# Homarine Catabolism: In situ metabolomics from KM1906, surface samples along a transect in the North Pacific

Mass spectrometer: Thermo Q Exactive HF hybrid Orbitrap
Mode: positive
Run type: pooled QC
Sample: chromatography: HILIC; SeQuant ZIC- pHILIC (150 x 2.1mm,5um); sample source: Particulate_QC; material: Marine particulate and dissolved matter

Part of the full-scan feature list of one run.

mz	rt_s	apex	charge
159.031	322	3.1e4	-
223.977	323	1.2e5	-
241.155	323	1.2e5	-
233.112	323	3.6e4	-
399.110	323	7.0e4	-
128.131	324	1.2e5	-
127.073	324	9.7e4	-
680.481	324	5.5e4	-
229.200	324	4.7e4	-
313.996	324	4.6e4	-
60.058	324	4.4e4	-
258.207	324	4.3e4	-
294.207	324	4.1e4	-
216.096	324	4.1e4	-
164.136	324	3.8e4	-
212.165	325	4.9e4	-
77.039	325	3.2e4	-
257.117	326	1.3e5	-
520.356	326	9.5e4	-
286.213	326	5.6e4	-
384.359	327	4.1e4	-
358.202	328	1.5e5	-
227.280	328	8.3e4	-
181.015	328	6.5e4	-
187.108	328	6.2e4	-
176.035	329	1.1e5	-
251.991	329	9.5e4	-
138.477	332	1.2e5	-
227.282	332	1.1e5	-
141.510	332	1.0e5	-
84.064	332	9.3e4	-
388.212	332	7.9e4	-
79.042	333	7.5e4	-
274.274	333	1.2e5	-
246.145	334	1.6e5	-
156.049	334	1.1e5	-
230.248	334	7.8e4	-
140.959	334	6.8e4	-
156.138	335	1.8e5	-
81.045	335	1.5e5	-
224.095	335	1.1e5	-
96.077	335	1.0e5	-
230.140	335	1.0e5	-
336.326	336	9.3e4	-
112.062	336	8.7e4	-
91.030	337	1.2e5	-
156.991	337	9.0e4	-
161.096	337	7.2e4	-
144.084	338	1.9e5	-
208.128	338	1.1e5	-
91.042	338	9.1e4	-
138.477	339	1.9e5	-
137.635	339	1.7e5	-
140.640	339	1.5e5	-
227.280	339	1.4e5	-
369.135	339	1.2e5	-
98.985	339	8.6e4	-
167.155	339	8.3e4	-
130.086	340	1.1e5	-
144.087	340	9.9e4	-
194.998	340	8.7e4	-
219.080	341	1.6e5	-
93.058	341	1.2e5	-
78.035	343	1.7e5	-
290.269	343	9.3e4	-
79.042	343	8.1e4	-
184.181	343	5.8e4	-
520.356	344	9.4e4	-
93.041	344	9.2e4	-
355.935	344	1.4e5	-
251.991	344	9.7e4	-
277.086	344	6.0e4	-
209.013	345	1.0e5	-
88.113	345	7.7e4	-
67.042	345	4.9e4	-
313.144	346	1.6e5	-
212.074	346	9.7e4	-
360.181	346	8.9e4	-
708.513	346	8.2e4	-
180.982	346	6.2e4	-
340.268	347	1.2e5	-
388.212	347	9.4e4	-
227.283	347	9.0e4	-
141.984	347	6.9e4	-
149.060	349	7.0e4	-
91.042	349	4.1e4	-
146.067	349	3.5e4	-
354.099	350	7.9e4	-
212.165	350	4.9e4	-
475.298	350	4.7e4	-
199.169	350	4.3e4	-
285.200	351	8.6e4	-
298.151	351	6.9e4	-
217.107	351	6.4e4	-
216.096	351	5.8e4	-
199.181	351	5.4e4	-
145.061	351	5.3e4	-
233.915	351	4.3e4	-
185.173	351	4.3e4	-
107.071	352	7.1e4	-
